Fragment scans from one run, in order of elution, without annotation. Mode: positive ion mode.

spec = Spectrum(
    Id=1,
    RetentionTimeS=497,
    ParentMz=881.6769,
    peak_list=[(184.0707, 2), (575.4998, 1), (640.5963, 2), (653.4819, 2), (681.5745, 1), (764.5943, 6), (796.6317, 1), (821.6433, 1), (821.7009, 2), (823.6721, 20), (852.1136, 1), (852.1569, 4), (881.6841, 100)]
)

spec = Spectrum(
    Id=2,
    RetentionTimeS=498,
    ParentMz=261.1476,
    peak_list=[(98.9753, 100), (99.9805, 14), (116.9829, 8), (140.0013, 21), (141.0030, 13), (141.0394, 4), (159.0109, 5), (159.0322, 5), (159.9986, 39), (160.0331, 67), (200.9652, 15), (220.0579, 11)]
)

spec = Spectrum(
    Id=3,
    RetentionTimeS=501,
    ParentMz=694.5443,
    peak_list=[(253.2517, 2), (309.2768, 2), (579.5357, 100), (653.3199, 5), (694.5412, 18)]
)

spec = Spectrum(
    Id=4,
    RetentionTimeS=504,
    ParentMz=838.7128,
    peak_list=[(654.6159, 11), (655.6207, 48), (778.6099, 14), (779.6136, 100), (835.9920, 3)]
)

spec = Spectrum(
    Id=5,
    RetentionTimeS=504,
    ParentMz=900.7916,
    peak_list=[(86.0969, 5), (184.0729, 2), (198.0894, 3), (573.4847, 1), (603.4628, 1), (629.4766, 1), (695.6296, 1), (717.6210, 2), (829.7180, 4), (840.5965, 1), (840.6907, 1), (841.6075, 11), (897.8785, 1), (900.7925, 100)]
)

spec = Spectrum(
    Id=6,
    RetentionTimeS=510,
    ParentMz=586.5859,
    peak_list=[(236.2377, 48), (250.2502, 4), (264.2686, 45), (551.4998, 5), (586.5916, 100)]
)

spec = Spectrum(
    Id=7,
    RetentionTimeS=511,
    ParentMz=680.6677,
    peak_list=[(369.3513, 12), (379.2864, 15), (381.3004, 30), (383.3159, 91), (407.3176, 100), (409.3296, 10), (435.3461, 18), (495.2678, 18), (547.4674, 11), (551.3359, 18), (575.5057, 98), (607.3953, 15), (663.4534, 56), (680.6585, 36)]
)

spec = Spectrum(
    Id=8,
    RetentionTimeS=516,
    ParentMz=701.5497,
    peak_list=[(184.0747, 1), (333.2057, 10), (369.3499, 1), (603.5145, 3), (671.5568, 1), (699.3340, 1), (701.5480, 100)]
)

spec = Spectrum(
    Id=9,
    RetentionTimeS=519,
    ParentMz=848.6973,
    peak_list=[(184.0726, 6), (281.2326, 1), (551.4256, 1), (698.5620, 2), (788.5950, 3), (788.6172, 2), (789.4799, 4), (789.5696, 8), (789.6163, 1), (813.5017, 1), (813.6866, 3), (821.7159, 1), (845.9758, 1), (848.6918, 100)]
)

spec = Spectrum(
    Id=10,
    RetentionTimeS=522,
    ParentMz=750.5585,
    peak_list=[(88.0771, 1), (88.1118, 10), (184.0690, 2), (369.3512, 2), (663.4476, 1), (690.5648, 2), (709.3692, 8), (750.5585, 100)]
)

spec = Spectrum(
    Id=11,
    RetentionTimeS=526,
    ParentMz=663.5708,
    peak_list=[(278.2831, 3), (369.3513, 8), (383.1459, 3), (439.2029, 14), (477.4451, 3), (495.2662, 24), (526.8995, 4), (547.4705, 4), (549.4602, 4), (551.3301, 22), (607.3906, 24), (645.5645, 9), (645.6375, 22), (663.5665, 100)]
)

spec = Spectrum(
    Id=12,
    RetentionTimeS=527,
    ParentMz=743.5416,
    peak_list=[(184.0714, 6), (661.5333, 8), (661.5532, 1), (683.9792, 3), (701.5472, 2), (702.5530, 9), (708.5079, 3), (739.6006, 3), (743.5421, 100)]
)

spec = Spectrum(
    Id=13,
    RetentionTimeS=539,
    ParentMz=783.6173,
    peak_list=[(184.0728, 49), (185.0758, 7), (578.5256, 2), (600.5015, 10), (724.4919, 12), (781.0969, 7), (783.6151, 100)]
)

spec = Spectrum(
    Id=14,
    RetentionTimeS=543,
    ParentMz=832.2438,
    peak_list=[(184.0732, 17), (185.0768, 4), (221.0830, 5), (281.0509, 7), (299.0602, 4), (341.0222, 3), (355.0701, 29), (415.0388, 3), (429.0872, 4), (503.1077, 7), (649.5192, 11), (773.5149, 11), (829.9071, 3), (832.2412, 100)]
)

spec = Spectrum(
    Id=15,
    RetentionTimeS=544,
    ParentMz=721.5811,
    peak_list=[(59.0626, 1), (184.0712, 1), (397.2736, 14), (451.2209, 2), (580.5392, 2), (701.5497, 1), (721.5793, 100)]
)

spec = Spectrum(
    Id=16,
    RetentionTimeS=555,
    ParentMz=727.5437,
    peak_list=[(299.2194, 1), (319.2006, 1), (357.2009, 1), (359.2228, 3), (478.3326, 2), (479.3268, 1), (709.6189, 1), (725.2725, 2), (727.5496, 100)]
)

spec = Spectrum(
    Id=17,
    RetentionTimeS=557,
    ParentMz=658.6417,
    peak_list=[(360.3523, 17), (640.6301, 100), (656.5425, 2), (658.6469, 97)]
)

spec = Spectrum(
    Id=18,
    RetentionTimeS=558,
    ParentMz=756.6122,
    peak_list=[(184.0728, 4), (337.2408, 19), (355.2526, 9), (360.3583, 1), (397.2964, 3), (415.3060, 1), (416.3136, 2), (636.5388, 1), (696.5877, 40), (714.5912, 1), (756.6075, 100)]
)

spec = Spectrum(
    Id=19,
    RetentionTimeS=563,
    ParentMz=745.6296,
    peak_list=[(59.0627, 2), (184.0741, 6), (261.2213, 5), (467.4090, 6), (489.3970, 7), (517.4268, 3), (545.4564, 2), (575.5085, 2), (604.5326, 6), (685.6249, 2), (687.5683, 1), (727.6308, 2), (727.7002, 1), (745.6334, 100)]
)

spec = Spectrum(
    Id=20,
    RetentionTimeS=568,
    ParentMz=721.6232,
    peak_list=[(59.0618, 7), (397.2762, 2), (439.3784, 3), (440.3859, 1), (451.2186, 7), (467.4131, 1), (493.4241, 3), (496.4347, 1), (521.4556, 6), (523.4662, 1), (524.4749, 2), (580.5410, 2), (661.6184, 1), (721.6232, 100)]
)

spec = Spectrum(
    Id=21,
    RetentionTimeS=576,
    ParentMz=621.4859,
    peak_list=[(67.0572, 2), (81.0755, 2), (95.0832, 2), (133.0983, 2), (137.1314, 1), (161.1338, 2), (263.2341, 3), (309.2217, 1), (337.2707, 4), (453.1282, 3), (543.9216, 3), (561.9896, 4), (604.6044, 3), (621.4897, 100)]
)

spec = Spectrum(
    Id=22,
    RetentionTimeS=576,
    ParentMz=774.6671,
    peak_list=[(184.0726, 6), (491.4133, 1), (492.4154, 2), (494.4321, 2), (501.3941, 7), (518.4330, 1), (546.4581, 2), (551.5056, 13), (573.4852, 1), (574.4968, 1), (602.5215, 3), (756.5456, 2), (756.6577, 4), (774.6686, 100)]
)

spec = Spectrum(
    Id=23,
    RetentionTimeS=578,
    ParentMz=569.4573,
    peak_list=[(67.0528, 1), (79.0550, 1), (95.0913, 1), (109.1025, 2), (125.0927, 1), (135.1160, 2), (175.1449, 1), (183.1078, 1), (283.2229, 2), (285.2374, 7), (337.2772, 1), (339.2849, 1), (509.3694, 2), (569.4568, 100)]
)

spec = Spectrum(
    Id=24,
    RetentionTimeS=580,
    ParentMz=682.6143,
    peak_list=[(123.1198, 5), (149.1277, 4), (161.1301, 3), (259.2442, 6), (279.2272, 5), (297.2415, 7), (311.2920, 4), (313.2801, 5), (369.3520, 100), (370.3631, 5), (609.3972, 7), (647.6388, 14), (665.4537, 9), (682.6206, 88)]
)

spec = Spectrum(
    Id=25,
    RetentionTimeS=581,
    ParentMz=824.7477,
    peak_list=[(184.0725, 2), (519.4401, 5), (521.4539, 2), (541.4205, 7), (542.4757, 3), (543.4262, 4), (544.4349, 4), (599.5057, 4), (621.4895, 3), (765.5948, 4), (806.6782, 4), (821.6671, 48), (824.7457, 100)]
)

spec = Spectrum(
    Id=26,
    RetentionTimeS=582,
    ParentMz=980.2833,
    peak_list=[(281.0569, 10), (341.0133, 7), (355.0701, 12), (429.0844, 21), (503.1069, 17), (621.4849, 5), (822.6699, 30), (837.6823, 9), (860.5439, 8), (898.6944, 32), (900.7083, 29), (900.7878, 6), (922.7191, 4), (980.2760, 100)]
)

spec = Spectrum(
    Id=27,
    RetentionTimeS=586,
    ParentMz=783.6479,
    peak_list=[(184.0727, 10), (185.0757, 2), (439.3798, 1), (467.4088, 3), (495.4413, 2), (501.3906, 1), (523.4725, 3), (527.4059, 1), (551.4963, 1), (583.4648, 1), (599.4972, 1), (600.5010, 1), (724.4922, 1), (783.6455, 100)]
)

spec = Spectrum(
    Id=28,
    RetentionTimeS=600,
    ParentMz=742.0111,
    peak_list=[(184.0711, 1), (467.4045, 1), (576.8414, 1), (577.8525, 37), (601.5220, 1), (659.9297, 12), (742.0087, 100)]
)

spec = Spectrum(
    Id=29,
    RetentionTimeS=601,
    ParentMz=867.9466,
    peak_list=[(293.2259, 7), (311.2332, 12), (313.2756, 8), (523.4702, 100), (547.4729, 16), (549.4889, 13), (571.4728, 9), (579.5267, 6), (595.4709, 32), (597.4836, 10), (601.5245, 8), (623.5098, 19), (851.7141, 16), (863.7134, 20)]
)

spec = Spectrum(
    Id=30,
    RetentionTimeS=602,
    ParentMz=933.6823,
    peak_list=[(587.5041, 2), (588.5086, 4), (612.5085, 2), (875.7125, 70), (916.7474, 2), (933.6697, 100)]
)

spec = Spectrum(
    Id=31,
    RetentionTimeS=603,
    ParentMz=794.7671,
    peak_list=[(265.2529, 2), (493.4247, 2), (495.4412, 89), (521.4567, 100), (523.4726, 39), (549.4883, 86), (551.5042, 7), (577.5195, 69), (777.6972, 3)]
)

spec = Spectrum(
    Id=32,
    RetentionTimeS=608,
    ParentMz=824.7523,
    peak_list=[(521.4574, 20), (523.4734, 32), (524.4722, 8), (525.4763, 10), (526.4829, 11), (547.4726, 36), (549.4848, 20), (550.4839, 11), (551.4911, 10), (575.5051, 29), (577.5161, 10), (579.5163, 8), (603.5364, 9), (824.7526, 100)]
)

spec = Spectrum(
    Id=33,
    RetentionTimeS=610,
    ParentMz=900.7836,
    peak_list=[(576.5096, 2), (577.5103, 4), (578.5135, 5), (579.5179, 3), (599.5029, 2), (600.5070, 6), (601.5138, 10), (602.5227, 10), (603.5258, 11), (625.5106, 1), (626.5150, 2), (627.5173, 1), (883.7655, 10), (900.7932, 100)]
)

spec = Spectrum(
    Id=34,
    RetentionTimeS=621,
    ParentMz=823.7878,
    peak_list=[(521.4564, 5), (522.4601, 7), (523.4719, 34), (524.4753, 62), (549.4877, 48), (550.4913, 100), (551.5025, 14), (552.5071, 26), (577.5189, 22), (578.5226, 54), (606.5544, 5), (806.7309, 2)]
)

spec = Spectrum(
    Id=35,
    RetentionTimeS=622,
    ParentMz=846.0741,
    peak_list=[(264.2654, 18), (265.2726, 14), (266.2743, 22), (547.4695, 34), (549.4877, 75), (550.4960, 11), (573.4870, 100), (575.5035, 75), (577.5210, 17), (587.6029, 16), (589.6017, 29), (601.5199, 23), (827.7112, 86), (829.7266, 32)]
)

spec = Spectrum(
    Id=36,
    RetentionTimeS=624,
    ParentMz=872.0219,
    peak_list=[(265.2698, 9), (551.5094, 37), (571.4751, 8), (573.4869, 8), (574.4875, 5), (575.5016, 63), (577.5204, 28), (597.4792, 6), (599.5056, 56), (601.5280, 10), (603.5323, 6), (615.6227, 9), (853.7252, 100), (855.7466, 40)]
)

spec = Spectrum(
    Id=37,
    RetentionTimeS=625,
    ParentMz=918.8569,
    peak_list=[(264.2680, 5), (612.8866, 6), (613.8929, 78), (614.6234, 6), (614.8970, 100), (615.8990, 9), (918.8641, 41)]
)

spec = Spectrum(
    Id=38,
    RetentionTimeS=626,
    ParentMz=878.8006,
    peak_list=[(575.4960, 1), (576.5054, 4), (577.5101, 10), (578.5156, 16), (579.5223, 17), (580.5294, 11), (581.5330, 6), (602.5253, 4), (603.5259, 8), (604.5297, 14), (605.5331, 9), (861.7734, 6), (868.7466, 3), (878.8004, 100)]
)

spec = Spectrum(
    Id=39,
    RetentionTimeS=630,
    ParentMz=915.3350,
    peak_list=[(601.5192, 10), (602.5232, 20), (610.8746, 33), (611.8807, 39), (612.8848, 22), (613.8908, 7), (615.5353, 15), (616.5389, 27), (617.5486, 12), (618.5551, 23), (635.6531, 9), (897.8827, 10), (898.7944, 13), (915.3374, 100)]
)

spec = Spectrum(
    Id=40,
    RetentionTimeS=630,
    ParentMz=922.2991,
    peak_list=[(575.5031, 2), (577.5198, 4), (601.5150, 2), (623.5002, 2), (649.5226, 2), (905.7597, 2), (922.3035, 100)]
)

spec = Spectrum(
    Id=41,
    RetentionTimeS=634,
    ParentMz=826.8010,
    peak_list=[(523.4721, 7), (524.4726, 15), (525.4781, 12), (551.5033, 31), (551.7411, 3), (552.5067, 71), (553.5092, 100), (579.5331, 3), (580.5374, 6), (581.5416, 13), (609.5657, 2)]
)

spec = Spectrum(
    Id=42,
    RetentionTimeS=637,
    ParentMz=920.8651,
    peak_list=[(88.1125, 12), (247.2407, 3), (265.2517, 9), (339.2887, 6), (575.5039, 7), (577.5163, 13), (601.5198, 41), (603.5335, 75), (605.5480, 46), (629.5507, 18), (860.7817, 3), (885.7872, 5), (903.8938, 4), (920.8720, 100)]
)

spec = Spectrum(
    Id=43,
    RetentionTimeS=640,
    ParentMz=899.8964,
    peak_list=[(577.5226, 8), (578.5264, 18), (599.5016, 13), (600.5076, 34), (601.5168, 33), (602.5214, 49), (603.5306, 10), (604.5359, 6), (617.5540, 6), (626.5229, 11), (870.7599, 50), (882.7671, 24), (896.9157, 12), (899.8931, 100)]
)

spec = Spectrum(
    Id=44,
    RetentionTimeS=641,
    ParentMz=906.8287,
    peak_list=[(576.5067, 3), (577.5107, 2), (602.5226, 2), (603.5278, 6), (604.5322, 10), (605.5388, 15), (606.5443, 16), (607.5507, 14), (608.5623, 7), (609.5669, 5), (632.5696, 3), (633.5696, 2), (889.8046, 3), (906.8324, 100)]
)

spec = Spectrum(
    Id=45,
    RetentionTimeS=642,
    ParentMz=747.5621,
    peak_list=[(135.1164, 1), (147.1160, 3), (161.1299, 3), (175.1476, 2), (189.1623, 1), (215.1774, 1), (219.2128, 1), (243.2089, 1), (287.2718, 1), (319.1943, 32), (337.2052, 8), (369.3512, 36), (379.2134, 12), (747.5580, 100)]
)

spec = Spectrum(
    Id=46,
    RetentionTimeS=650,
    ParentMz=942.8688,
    peak_list=[(265.2503, 7), (575.5040, 13), (577.5157, 12), (599.5028, 13), (601.5208, 36), (603.5328, 94), (605.5483, 100), (607.5663, 31), (631.5661, 19), (643.5651, 45), (645.5830, 55), (647.5994, 8), (884.7782, 26), (925.8271, 24)]
)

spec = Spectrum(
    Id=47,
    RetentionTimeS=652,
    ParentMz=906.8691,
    peak_list=[(576.5094, 3), (577.5198, 30), (578.5211, 3), (579.5256, 4), (603.5359, 15), (604.5396, 60), (605.5447, 96), (606.5551, 77), (607.5602, 100), (608.5718, 14), (609.5740, 15), (632.5706, 6), (633.5797, 27), (889.8149, 6)]
)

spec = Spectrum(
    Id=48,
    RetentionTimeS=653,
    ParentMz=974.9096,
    peak_list=[(88.0777, 2), (88.1127, 15), (100.1111, 1), (592.5281, 2), (592.5436, 2), (601.5111, 3), (603.5380, 5), (605.5494, 3), (872.7814, 14), (873.7805, 59), (943.8073, 3), (956.9346, 3), (971.6313, 2), (974.9083, 100)]
)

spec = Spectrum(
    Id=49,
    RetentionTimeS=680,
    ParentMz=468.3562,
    peak_list=[(159.0423, 3), (188.0435, 6), (189.0512, 2), (202.0596, 20), (244.1080, 2), (257.1102, 2), (271.1229, 1), (285.1474, 1), (327.1889, 1), (355.2287, 1), (425.3382, 15), (451.3499, 1), (453.3276, 1), (468.3579, 100)]
)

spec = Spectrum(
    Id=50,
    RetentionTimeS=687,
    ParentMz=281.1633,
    peak_list=[(65.0442, 3), (121.0284, 8), (122.0307, 6), (123.0316, 3), (149.0229, 63), (150.0255, 86), (151.0275, 100), (206.0877, 5), (207.0903, 15), (281.1653, 9)]
)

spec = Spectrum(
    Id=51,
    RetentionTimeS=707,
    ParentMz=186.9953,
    peak_list=[(67.9369, 2), (81.0682, 8), (85.9441, 8), (88.0198, 7), (104.9918, 100), (127.0865, 8), (127.9552, 40), (145.0962, 6), (145.9644, 18), (169.0693, 2), (169.9648, 53), (186.9950, 34)]
)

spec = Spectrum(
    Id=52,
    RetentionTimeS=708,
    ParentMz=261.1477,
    peak_list=[(98.9748, 100), (99.9794, 37), (140.0011, 32), (140.9580, 16), (141.0057, 32), (158.0145, 12), (159.0313, 19), (160.0346, 19), (178.0457, 13), (200.0572, 12), (201.0602, 12), (242.9430, 15), (242.9721, 45), (243.1058, 15)]
)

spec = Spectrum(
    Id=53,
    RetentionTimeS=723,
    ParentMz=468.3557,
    peak_list=[(159.0408, 3), (188.0435, 7), (189.0514, 4), (190.0600, 1), (202.0598, 18), (244.1061, 2), (257.1143, 3), (327.1922, 1), (397.2670, 1), (411.3195, 1), (425.3390, 18), (451.3647, 2), (453.3359, 2), (468.3579, 100)]
)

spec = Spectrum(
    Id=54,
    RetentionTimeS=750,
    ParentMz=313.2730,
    peak_list=[(65.0397, 2), (91.0546, 79), (105.0284, 4), (149.0225, 100), (187.0305, 2), (205.0848, 22), (210.9285, 6), (226.9859, 5), (239.0699, 2), (269.0349, 5), (313.2734, 18)]
)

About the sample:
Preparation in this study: Serum lipid extraction.
Sample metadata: run type: pooled QC; method: LC-QTOF positive mode
Dataset: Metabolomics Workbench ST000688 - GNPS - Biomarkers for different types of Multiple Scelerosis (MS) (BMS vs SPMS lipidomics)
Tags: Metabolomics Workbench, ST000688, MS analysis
